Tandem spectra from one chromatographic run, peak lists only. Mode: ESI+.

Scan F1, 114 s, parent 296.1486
# m/z,Abund %
88.039,22.5
124.076,2.2
149.096,2.3
151.075,2.9
160.076,3.0
178.087,5.1
186.077,2.2
191.108,2.3
194.118,3.6
232.097,2.5
236.128,9.1
238.108,12.4
250.109,2.3
254.139,2.7
278.104,6.1
278.141,3.4
278.177,2.9
296.149,100.0

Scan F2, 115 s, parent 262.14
# m/z,Abund %
170.081,19.7
190.123,21.2
198.128,17.3
202.123,53.6
216.101,22.8
216.139,30.2
218.118,19.5
226.159,19.7
230.045,23.8
234.113,18.5
244.097,24.1
244.133,100.0

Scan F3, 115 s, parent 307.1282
# m/z,Abund %
95.049,1.3
119.086,1.3
139.040,1.2
201.104,4.0
218.117,1.4
229.098,1.3
243.116,1.9
245.128,6.9
261.123,6.1
261.150,1.3
262.107,1.3
263.139,3.4
271.108,2.9
289.084,2.1
289.118,26.3
289.151,2.1
290.103,2.1
307.129,100.0

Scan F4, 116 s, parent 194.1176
# m/z,Abund %
91.054,1.0
107.049,2.6
135.044,37.8
142.978,1.0
147.117,4.9
148.076,1.3
148.112,2.9
152.071,1.2
162.055,1.2
166.086,4.1
170.974,1.9
176.070,2.9
176.107,7.3
177.091,1.0
177.104,1.7
194.118,100.0

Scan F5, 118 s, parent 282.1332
# m/z,Abund %
105.070,2.3
107.086,2.0
132.081,2.4
149.096,8.8
151.075,9.9
160.076,3.5
176.107,2.4
178.086,14.6
191.107,6.0
194.118,10.6
206.081,1.8
218.118,2.2
222.113,3.2
224.092,14.4
236.128,29.0
240.123,6.6
264.122,2.0
282.133,100.0

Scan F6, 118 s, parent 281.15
# m/z,Abund %
123.080,2.5
136.076,3.2
148.112,1.7
162.041,1.2
182.081,1.7
207.114,1.0
219.113,1.2
221.093,2.6
235.112,1.8
237.124,1.2
245.091,1.0
245.129,22.8
246.077,1.0
263.103,4.9
263.139,22.4
264.086,1.9
264.124,1.6
281.150,100.0

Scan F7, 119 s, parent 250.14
# m/z,Abund %
162.090,7.0
176.071,7.1
176.107,29.6
178.086,7.3
188.107,8.8
190.086,15.6
190.123,23.6
204.103,33.3
204.139,24.1
205.097,8.4
206.118,23.0
222.113,8.2
232.076,8.4
232.096,100.0
232.134,44.5
232.153,7.1

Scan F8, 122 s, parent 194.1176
# m/z,Abund %
105.070,0.5
107.049,2.3
134.097,0.8
135.044,33.4
141.971,0.5
142.978,1.0
147.117,9.0
148.076,1.7
148.112,4.4
149.071,1.0
150.091,0.6
162.055,1.6
166.087,4.7
170.974,1.8
176.071,3.6
176.107,13.9
194.118,100.0

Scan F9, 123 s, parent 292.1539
# m/z,Abund %
96.081,3.4
110.097,0.6
162.092,1.3
175.087,0.6
221.093,0.7
228.139,1.9
232.134,0.8
246.115,1.7
246.150,1.5
248.128,0.7
256.133,1.5
264.123,1.4
274.079,0.6
274.108,2.7
274.144,11.1
275.105,0.6
275.140,0.6
292.155,100.0

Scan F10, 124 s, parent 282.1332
# m/z,Abund %
149.096,10.3
151.076,11.4
160.076,3.1
176.107,2.7
178.087,14.1
191.107,6.5
194.118,11.8
222.111,3.3
222.147,3.6
224.092,16.0
236.128,32.2
240.123,6.6
246.132,8.9
264.086,7.6
264.122,4.0
264.143,3.5
265.120,2.9
282.134,100.0

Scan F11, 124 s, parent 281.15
# m/z,Abund %
136.062,2.1
136.076,2.3
162.041,2.0
207.113,1.0
218.081,1.1
219.114,1.1
219.150,0.9
221.093,1.9
221.128,0.9
235.109,1.6
236.091,0.9
237.124,1.5
245.129,25.4
263.103,4.0
263.139,21.8
264.086,1.0
264.123,1.8
281.149,100.0

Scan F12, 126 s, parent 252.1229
# m/z,Abund %
86.097,3.9
124.076,3.1
152.071,6.0
162.092,5.6
164.144,3.4
178.086,23.8
188.106,4.5
190.087,2.8
192.102,3.6
206.082,9.8
206.116,5.1
207.113,3.0
216.102,4.6
234.079,7.4
234.113,100.0
234.150,3.9
235.109,2.9
252.124,70.4

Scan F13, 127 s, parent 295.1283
# m/z,Abund %
124.076,2.9
140.071,2.8
161.097,3.7
175.076,2.7
189.092,3.2
203.070,3.0
203.107,3.0
231.113,3.4
232.098,4.1
233.129,8.0
249.127,5.5
250.108,3.9
259.107,7.4
277.081,5.0
277.118,26.3
277.153,4.5
278.104,4.1
295.129,100.0

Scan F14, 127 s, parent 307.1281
# m/z,Abund %
88.076,2.2
122.060,2.6
124.076,3.3
157.101,1.2
186.077,3.2
187.112,1.2
217.134,2.0
219.115,4.4
243.113,3.3
245.129,10.2
261.123,6.1
263.140,7.2
271.107,3.0
289.081,4.8
289.118,20.2
289.152,2.6
290.102,2.3
307.129,100.0

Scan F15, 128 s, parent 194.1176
# m/z,Abund %
107.049,2.4
120.081,0.9
124.051,1.1
135.044,34.8
142.979,1.0
148.076,2.2
148.112,6.7
149.060,1.4
166.086,2.0
170.973,1.7
176.071,2.7
176.107,17.0
176.143,0.5
194.118,100.0

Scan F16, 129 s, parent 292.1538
# m/z,Abund %
83.073,0.9
84.081,1.0
96.081,6.3
110.097,3.5
119.086,1.4
162.091,0.6
176.144,1.0
206.082,0.9
214.087,0.5
228.139,1.8
230.154,0.9
246.111,1.7
246.149,1.3
256.135,2.3
264.124,1.2
274.109,3.5
274.144,19.3
292.155,100.0

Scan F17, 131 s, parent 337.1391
# m/z,Abund %
157.102,3.0
177.094,3.2
185.096,3.0
273.121,5.3
274.109,3.1
275.139,5.0
277.118,6.0
291.094,3.9
291.132,8.0
292.118,3.4
293.151,4.5
301.116,9.4
305.113,3.0
319.091,7.9
319.129,34.1
319.163,3.6
320.114,7.1
337.140,100.0

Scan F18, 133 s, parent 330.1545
# m/z,Abund %
84.045,9.6
107.086,9.3
119.086,14.2
126.055,10.1
130.050,10.1
148.061,21.7
152.071,14.6
175.112,11.6
200.092,17.6
202.123,23.8
220.134,20.2
230.117,14.4
248.128,68.1
266.139,76.5
276.122,21.9
294.133,52.9
312.108,11.9
312.143,100.0

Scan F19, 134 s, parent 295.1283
# m/z,Abund %
119.086,3.2
161.096,3.3
175.075,3.8
180.040,3.4
189.090,4.8
231.116,6.8
232.097,4.4
233.130,9.5
235.107,3.9
249.123,8.2
250.108,4.1
251.139,3.6
259.107,5.2
277.081,3.9
277.118,38.4
277.152,3.9
278.102,6.5
295.129,100.0

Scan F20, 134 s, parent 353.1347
# m/z,Abund %
138.055,39.3
246.112,12.9
263.140,11.6
271.098,12.4
275.102,12.1
289.116,24.2
290.103,11.8
292.117,16.9
293.114,13.9
307.128,24.7
309.144,46.1
317.112,22.9
318.099,11.6
335.084,20.2
335.124,95.4
335.159,12.9
336.106,13.2
353.135,100.0

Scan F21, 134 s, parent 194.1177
# m/z,Abund %
80.049,1.3
100.112,0.6
107.049,2.3
120.081,0.6
124.051,6.4
134.096,1.1
135.044,36.8
142.978,0.6
148.075,1.3
148.112,8.2
162.091,0.6
166.086,3.4
170.973,2.0
176.071,3.1
176.107,28.4
176.140,0.9
181.071,0.7
194.117,100.0

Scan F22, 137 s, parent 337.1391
# m/z,Abund %
95.049,3.3
159.081,3.0
173.096,3.0
273.078,3.1
273.123,5.5
275.139,5.2
277.121,5.3
291.094,4.4
291.133,10.4
292.118,3.7
293.150,4.9
301.116,6.9
302.102,2.8
319.091,6.3
319.129,29.1
319.166,4.0
320.114,4.3
337.140,100.0

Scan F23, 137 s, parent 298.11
# m/z,Abund %
99.044,1.7
117.055,2.7
132.102,1.3
167.044,1.5
182.067,100.0
192.102,1.3
206.081,1.1
238.108,2.3
252.087,1.4
252.123,5.2
262.109,1.1
280.082,2.2
280.119,3.0
280.154,1.1

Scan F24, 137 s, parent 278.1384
# m/z,Abund %
114.092,2.8
126.091,14.6
158.082,3.8
188.108,1.3
190.086,2.1
204.103,1.4
216.139,1.4
218.118,1.4
232.097,1.7
232.134,2.3
233.128,0.8
234.149,1.5
242.118,1.5
260.091,1.7
260.129,4.9
260.166,1.1
261.123,2.0
278.139,100.0

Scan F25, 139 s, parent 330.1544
# m/z,Abund %
119.086,13.0
121.101,8.2
130.050,10.5
147.080,8.7
148.061,23.1
152.071,9.7
192.101,8.5
200.092,19.4
202.123,30.8
203.107,9.5
220.133,24.4
230.118,16.8
248.128,77.2
266.139,82.5
276.122,20.0
294.133,54.5
312.143,100.0
330.153,39.5

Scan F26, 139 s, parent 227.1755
# m/z,Abund %
79.054,2.4
96.081,18.8
97.065,0.9
113.107,3.8
114.091,13.1
119.086,0.7
124.075,0.7
135.081,0.6
163.075,0.9
167.070,1.0
181.086,1.0
182.081,0.6
209.130,0.8
209.165,21.7
227.176,100.0

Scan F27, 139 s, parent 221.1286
# m/z,Abund %
119.085,1.8
133.101,1.5
146.084,3.2
147.080,1.5
164.094,2.0
175.075,1.9
175.123,8.3
176.107,2.0
177.065,1.4
177.138,1.5
193.061,3.2
193.097,1.7
193.134,4.4
203.045,1.4
203.083,4.0
203.118,22.5
204.102,2.3
221.129,100.0

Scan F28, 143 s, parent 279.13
# m/z,Abund %
124.076,10.7
145.101,8.2
161.097,7.3
163.087,10.9
190.123,7.6
216.102,12.1
217.134,12.1
219.114,11.9
229.098,9.5
233.092,14.9
233.132,27.9
234.113,8.4
235.145,12.6
243.113,9.3
247.108,26.1
261.088,25.5
261.124,100.0
262.108,18.9

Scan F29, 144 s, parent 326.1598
# m/z,Abund %
88.039,36.5
94.065,4.3
95.086,12.5
126.055,4.2
140.071,4.7
141.091,4.0
186.076,11.9
216.138,3.5
234.148,3.0
244.133,2.5
262.107,2.4
262.145,2.8
280.119,2.1
280.155,16.0
290.103,2.6
308.113,5.7
308.149,7.3
326.160,100.0

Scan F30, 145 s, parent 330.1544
# m/z,Abund %
107.087,6.3
112.041,5.8
121.101,5.7
152.071,10.0
174.128,5.7
175.112,6.6
192.102,6.4
200.092,17.2
202.123,27.0
203.107,9.0
220.133,22.4
230.118,15.8
248.128,66.8
266.139,74.4
276.123,18.7
294.133,48.2
312.144,100.0
330.154,44.8

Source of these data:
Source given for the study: environmental samples
Instrument: Q Exactive
Preparation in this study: Seawater extracted by PPL solid-phase extraction, eluted with 100% methanol; reverse-phase C18 LC-MS/MS on a Q Exactive in positive electrospray mode.
Latitude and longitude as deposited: 34.85 N, 121.43 W
Method: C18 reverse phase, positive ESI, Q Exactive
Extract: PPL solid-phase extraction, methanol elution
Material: seawater dissolved organic matter
Study: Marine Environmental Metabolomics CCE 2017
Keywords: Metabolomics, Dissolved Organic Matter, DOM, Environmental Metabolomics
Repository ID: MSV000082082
